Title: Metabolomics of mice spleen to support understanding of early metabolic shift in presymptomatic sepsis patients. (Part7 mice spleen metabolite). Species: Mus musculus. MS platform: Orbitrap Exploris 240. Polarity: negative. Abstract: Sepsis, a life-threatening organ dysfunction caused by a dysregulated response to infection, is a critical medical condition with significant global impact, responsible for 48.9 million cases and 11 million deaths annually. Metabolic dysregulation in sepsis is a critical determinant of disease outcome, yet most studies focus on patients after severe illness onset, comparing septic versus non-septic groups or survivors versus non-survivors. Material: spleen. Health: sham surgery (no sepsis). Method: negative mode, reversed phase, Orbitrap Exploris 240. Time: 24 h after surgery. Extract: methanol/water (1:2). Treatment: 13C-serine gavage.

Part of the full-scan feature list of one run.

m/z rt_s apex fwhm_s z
355.963 127 6.7e4 4 -
331.024 127 1.2e5 4 -
319.987 127 9.5e4 4 -
259.910 127 7.4e4 8 -
262.087 128 2.0e5 4 1
262.909 128 1.0e5 7 -
260.909 128 7.2e4 6 -
330.016 128 6.8e4 5 -
134.865 129 3.2e5 11 -
223.918 129 1.7e5 8 -
261.073 129 1.6e5 4 1
179.928 129 7.6e4 8 -
339.838 129 7.2e4 11 1
379.877 129 6.4e4 5 -
225.915 129 6.1e4 7 -
171.896 129 6.0e4 7 -
228.099 130 2.2e5 4 -
368.995 130 1.3e5 3 1
389.053 130 1.1e5 3 -
221.842 130 1.1e5 11 -
379.024 130 9.4e4 3 -
344.055 130 7.3e4 4 -
255.822 130 6.9e4 11 -
219.845 131 1.6e5 11 -
187.109 131 1.4e5 4 -
126.881 132 9.2e4 7 -
360.062 132 6.9e4 4 -
362.042 132 5.5e5 5 1
173.093 132 4.5e5 3 1
488.158 132 1.5e5 3 -
317.045 132 1.4e5 5 1
524.135 132 1.3e5 3 -
306.008 132 1.3e5 3 -
316.036 132 1.2e5 3 -
345.978 132 1.1e5 3 -
307.016 132 1.0e5 3 -
257.819 132 7.3e4 11 -
333.089 132 6.6e4 3 -
339.989 132 6.6e4 3 -
364.990 133 6.6e4 4 -
100.934 134 3.3e5 7 -
173.926 135 9.2e4 7 -
405.975 136 7.8e4 4 1
197.902 137 4.0e5 7 -
205.840 137 3.1e5 7 -
207.837 137 2.9e5 7 -
199.899 137 1.4e5 10 -
219.863 137 1.2e5 6 -
161.850 137 1.1e5 7 -
187.874 137 1.1e5 7 -
163.847 137 1.0e5 7 -
209.834 137 1.0e5 7 -
189.871 137 8.9e4 7 -
275.919 137 6.4e4 6 -
248.904 137 6.2e4 7 -
153.913 138 1.3e5 7 -
223.902 138 1.0e5 7 -
238.875 138 6.1e4 7 -
348.859 139 2.4e5 44 -
304.869 139 2.3e5 123 -
282.937 139 3.1e5 5 -
272.909 139 3.0e5 5 -
274.906 139 1.9e5 5 -
232.931 139 1.5e5 6 1
238.948 139 1.4e5 5 -
308.885 139 1.2e5 5 -
310.882 139 1.1e5 6 -
191.020 139 1.1e5 7 -
326.964 139 9.5e4 4 -
229.937 139 7.9e4 5 -
230.966 139 6.3e4 4 -
451.905 140 5.5e5 3 1
385.983 140 5.0e5 3 1
352.022 140 4.9e5 3 -
293.975 140 4.6e5 3 1
273.917 140 3.9e5 3 -
499.058 140 3.8e5 3 -
283.946 140 3.8e5 3 -
233.953 140 3.7e5 3 -
301.982 140 3.4e5 3 1
510.005 140 3.3e5 3 1
248.976 140 3.2e5 4 -
463.999 140 2.2e5 3 1
223.924 140 2.0e5 3 -
394.016 140 1.9e5 3 -
413.064 140 1.6e5 3 -
285.942 140 1.5e5 3 -
188.941 140 1.4e5 6 -
341.993 140 1.4e5 3 -
405.899 140 1.4e5 3 1
237.055 140 1.4e5 4 -
338.972 140 1.4e5 4 1
717.884 140 1.3e5 3 -
613.051 140 1.1e5 3 -
554.951 140 9.5e4 3 1
290.987 140 9.3e4 3 -
264.013 140 8.6e4 3 -
499.976 140 8.2e4 3 -
334.977 140 8.1e4 3 -
413.002 140 7.0e4 3 -
449.910 140 7.0e4 3 -
408.989 140 6.7e4 3 -
185.947 140 6.6e4 6 -
294.962 140 6.5e4 4 -
225.921 140 6.2e4 3 -
160.842 141 3.4e5 5 -
162.839 141 3.1e5 5 -
284.934 141 1.3e5 5 -
164.836 141 1.2e5 4 -
614.838 141 1.1e5 5 1
336.992 141 1.1e5 4 -
276.139 141 1.0e5 4 -
290.971 141 9.4e4 4 -
349.868 141 7.6e4 5 -
128.878 141 7.6e4 5 -
237.940 141 6.6e4 3 -
439.904 141 6.6e4 5 -
155.874 141 2.3e5 6 -
360.953 141 1.8e5 6 1
157.872 141 1.5e5 6 -
187.861 141 8.0e4 5 -
350.925 141 7.9e4 6 -
406.959 141 7.7e4 6 -
305.944 141 7.0e4 5 -
170.833 142 8.3e4 15 -
129.936 144 3.3e5 4 -
116.929 144 2.5e5 6 -
235.076 144 1.8e5 4 -
144.923 144 1.6e5 3 -
85.947 144 1.0e5 4 -
119.908 144 1.0e5 3 -
272.173 144 7.7e4 4 -
265.890 144 7.1e4 6 -
283.856 144 6.7e4 6 -
101.934 144 6.2e4 3 -
171.947 144 6.2e4 5 -
221.842 147 1.4e5 87 -
126.881 148 1.4e5 7 -
187.861 148 9.2e4 7 -
128.878 148 8.1e4 7 -
229.083 148 7.5e4 11 1
160.842 149 3.2e5 7 1
393.076 149 1.2e5 3 1
164.836 149 1.1e5 7 -
358.107 149 1.1e5 5 1
183.848 149 7.7e4 7 -
383.047 149 7.0e4 3 -
339.838 149 6.9e4 6 -
403.105 149 1.8e5 4 1
359.996 149 7.6e4 4 -
229.874 151 2.1e5 88 -
256.955 151 8.9e4 26 -
219.845 151 2.1e5 87 -
242.115 151 6.4e4 6 -
89.024 152 3.8e5 14 -
195.811 152 1.1e5 34 -
116.928 153 2.1e5 6 -
102.934 153 6.6e4 30 -
210.879 154 6.0e4 11 -
255.822 155 9.1e4 36 -
313.953 156 6.4e4 4 -
116.928 156 2.0e5 3 -
257.819 157 9.5e4 21 -
272.958 158 4.3e5 6 1
217.931 158 1.5e5 4 -
309.989 158 1.4e5 4 -
262.015 158 1.2e5 4 -
227.960 158 1.1e5 5 -
312.911 158 8.0e4 4 -
210.958 158 7.0e4 5 -
244.004 158 6.5e4 4 -
220.936 158 6.4e4 5 -
288.877 158 4.4e5 5 1
228.968 158 2.6e5 5 1
218.939 158 2.2e5 4 -
298.906 158 2.0e5 5 -
345.966 158 1.6e5 4 1
300.903 158 1.5e5 5 1
292.871 158 1.1e5 5 -
208.910 158 9.3e4 4 -
244.963 158 8.8e4 4 -
234.934 158 8.7e4 5 -
290.010 158 8.5e4 4 -
256.894 158 8.3e4 5 -
256.963 158 6.7e4 5 -
275.907 158 6.5e4 6 -
253.908 158 6.5e4 6 -
210.907 158 6.1e4 4 -
368.157 159 8.0e4 5 1
243.062 159 6.4e4 4 -
289.068 160 6.2e4 6 -
100.934 161 3.7e5 3 -
304.145 161 2.3e5 5 1
119.908 161 7.9e4 3 -
136.863 163 1.2e5 5 -
132.868 163 4.0e5 5 -
134.865 163 3.2e5 5 -
403.105 163 1.9e5 5 1
155.874 163 1.9e5 8 -
239.903 163 1.7e5 26 -
358.107 163 1.5e5 4 1
126.881 163 1.3e5 6 -
157.872 163 1.2e5 8 -
393.076 163 8.8e4 4 -
128.878 163 8.2e4 7 -
134.988 164 1.2e5 88 -
172.868 164 8.9e4 8 -
180.973 164 7.8e4 51 -
187.861 164 7.6e4 7 -
349.868 164 6.7e4 8 -
183.848 164 6.5e4 7 -
68.996 165 4.6e5 6 -
412.069 166 1.1e5 4 1
367.071 167 1.0e5 4 1
402.040 167 6.8e4 4 -
89.024 168 3.2e5 5 -
265.890 169 9.7e4 32 -
248.904 169 8.9e4 42 -
163.847 170 2.5e5 32 -
209.834 170 2.1e5 32 -
197.808 170 1.3e5 35 -
189.871 170 1.3e5 33 -
213.873 170 1.2e5 18 -
148.879 170 9.4e4 32 -
228.846 170 8.7e4 14 -
165.844 170 8.3e4 15 -
283.856 170 7.8e4 18 -
199.805 170 6.9e4 37 -
100.934 171 5.1e5 5 -
129.936 171 3.5e5 16 -
116.928 171 2.7e5 3 -
161.850 171 2.4e5 19 -
219.863 171 2.1e5 32 -
129.867 171 1.6e5 20 -
173.926 171 1.4e5 14 -
238.875 171 1.3e5 33 -
85.947 171 1.1e5 13 -
119.907 171 1.0e5 8 -
123.878 171 9.9e4 32 -
123.902 172 1.7e5 42 -
143.884 172 8.5e4 33 -
145.881 172 6.6e4 14 -
116.929 174 2.9e5 8 -
144.923 174 1.3e5 14 -
242.887 174 7.2e4 23 -
322.045 175 2.0e5 5 1
352.853 175 7.4e4 19 -
308.162 177 2.3e5 5 1
656.715 178 9.6e4 16 1
263.071 179 2.0e5 4 1
68.996 180 3.8e5 4 -
275.919 180 1.0e5 33 -
260.125 180 4.3e5 5 1
116.928 182 2.2e5 6 -
317.126 182 9.4e4 6 1
344.031 183 1.5e5 4 -
334.003 183 1.2e5 4 1
345.039 183 9.0e4 4 -
217.083 185 9.2e4 4 -
289.034 185 8.5e4 6 -
320.007 185 8.1e4 4 -
334.980 185 6.2e4 4 -
444.964 185 6.2e4 4 1
132.868 185 3.6e5 10 -
286.026 185 2.9e5 4 -
464.113 185 2.5e5 3 1
162.839 185 2.4e5 8 -
160.842 185 2.4e5 8 -
275.997 185 2.2e5 4 -
474.142 185 2.1e5 3 1
400.019 185 8.5e4 4 -
277.005 185 8.2e4 4 -
315.968 185 8.1e4 4 -
303.078 185 7.8e4 4 -
330.036 185 7.7e4 4 -
277.994 185 7.1e4 4 -
187.861 185 6.9e4 6 -
428.136 185 6.0e4 3 1
134.865 186 2.8e5 10 -
126.881 186 1.2e5 8 -
287.034 186 1.2e5 6 -
136.863 186 1.1e5 13 -
231.871 186 8.1e4 88 -
164.836 186 7.8e4 8 -
128.878 186 7.5e4 9 -
100.934 190 2.4e5 4 -
317.937 190 9.6e4 5 -
319.934 190 6.3e4 5 -
205.840 192 5.3e5 13 -
129.936 192 3.0e5 5 -
116.928 192 2.7e5 7 -
163.847 192 2.3e5 12 -
161.850 192 2.2e5 13 -
219.863 192 1.9e5 14 -
187.874 192 1.9e5 13 -
209.834 192 1.7e5 13 -
144.923 192 1.6e5 5 -
129.867 192 1.5e5 13 -
173.926 192 1.5e5 5 -
238.875 192 1.3e5 13 -
293.885 192 1.0e5 13 -
265.890 192 1.0e5 13 -
119.908 192 9.9e4 3 -
85.947 192 8.6e4 6 -
143.884 192 8.3e4 13 -
283.856 192 7.2e4 12 -
228.846 192 7.0e4 13 -
165.844 192 7.0e4 13 -
252.916 193 8.4e4 15 -
199.899 194 1.9e5 59 -
102.934 194 7.4e4 13 -
123.902 195 1.7e5 14 -
288.157 195 1.5e5 6 1
322.045 195 1.3e5 5 -
304.145 196 1.7e5 5 1
220.909 196 7.1e4 16 -
230.115 199 9.1e4 5 -
366.943 201 4.1e5 6 1
276.102 201 2.0e5 5 1
402.920 201 1.5e5 6 1
387.001 201 2.9e5 6 1
288.084 201 2.7e5 5 1
376.972 201 2.3e5 6 1
278.055 201 1.1e5 4 -
257.914 201 7.1e4 90 -
356.071 201 7.0e4 4 -
249.091 202 2.8e5 5 1
160.842 202 2.3e5 8 -
162.839 202 2.0e5 8 -
164.836 202 6.5e4 8 -
339.838 202 6.3e4 6 -
373.956 203 7.3e4 6 -
265.890 206 9.1e4 24 -
116.929 206 2.5e5 12 -
238.875 206 1.1e5 26 -
169.907 206 6.9e4 26 -
207.837 207 4.9e5 24 -
163.847 207 2.1e5 24 -
161.850 207 1.9e5 25 -
129.867 207 1.4e5 26 -
439.097 207 1.4e5 5 1
189.871 207 1.4e5 24 -
213.873 207 1.2e5 24 -
293.885 207 1.1e5 26 -
148.879 207 1.0e5 24 -
123.878 207 8.8e4 25 -
283.856 207 7.0e4 25 -
228.846 207 6.2e4 26 -
143.884 208 8.8e4 25 -
244.130 210 4.5e5 5 1
303.913 210 9.5e4 25 -
302.147 211 7.4e4 6 -
242.887 211 6.9e4 25 -
102.934 212 7.6e4 10 -
318.016 213 5.5e5 4 1
203.104 213 4.4e5 4 1
297.958 213 4.3e5 4 1
307.987 214 4.8e5 4 1
272.010 214 1.5e5 4 -
273.018 214 1.1e5 4 -
261.981 214 1.0e5 4 -
129.103 214 7.6e4 4 -
275.018 214 7.2e4 5 -
195.811 214 7.2e4 26 -
205.840 217 5.0e5 25 -
129.936 217 4.2e5 8 -
144.923 217 2.1e5 3 -
173.926 217 2.0e5 5 -
209.834 217 1.9e5 24 -
119.907 217 1.4e5 3 -
85.947 217 1.2e5 16 -
101.934 217 6.8e4 3 -
165.844 217 6.4e4 24 -
323.029 217 8.2e4 6 -
102.934 220 9.0e4 19 -
338.859 220 7.7e4 71 -
155.874 220 1.7e5 54 -
307.856 220 1.5e5 87 -
656.715 220 1.0e5 15 1
494.790 220 7.1e4 37 -
453.786 220 7.0e4 15 1
197.902 221 5.4e5 27 -
153.913 221 1.6e5 26 -
187.874 222 1.8e5 26 -
179.936 222 1.6e5 108 -
223.902 222 1.5e5 26 -
252.916 222 8.8e4 25 -
226.900 225 8.2e4 26 -
91.912 226 8.5e4 26 -
233.931 227 1.5e5 120 -
389.053 227 9.7e4 6 1
165.005 227 9.4e4 5 -
344.055 227 6.5e4 6 -
167.021 228 5.5e5 5 1
116.928 229 2.1e5 6 -
143.935 229 1.5e5 61 -
389.003 229 1.1e5 7 1
245.078 229 7.2e4 5 -
433.949 230 2.8e5 5 1
266.978 230 1.3e5 5 -
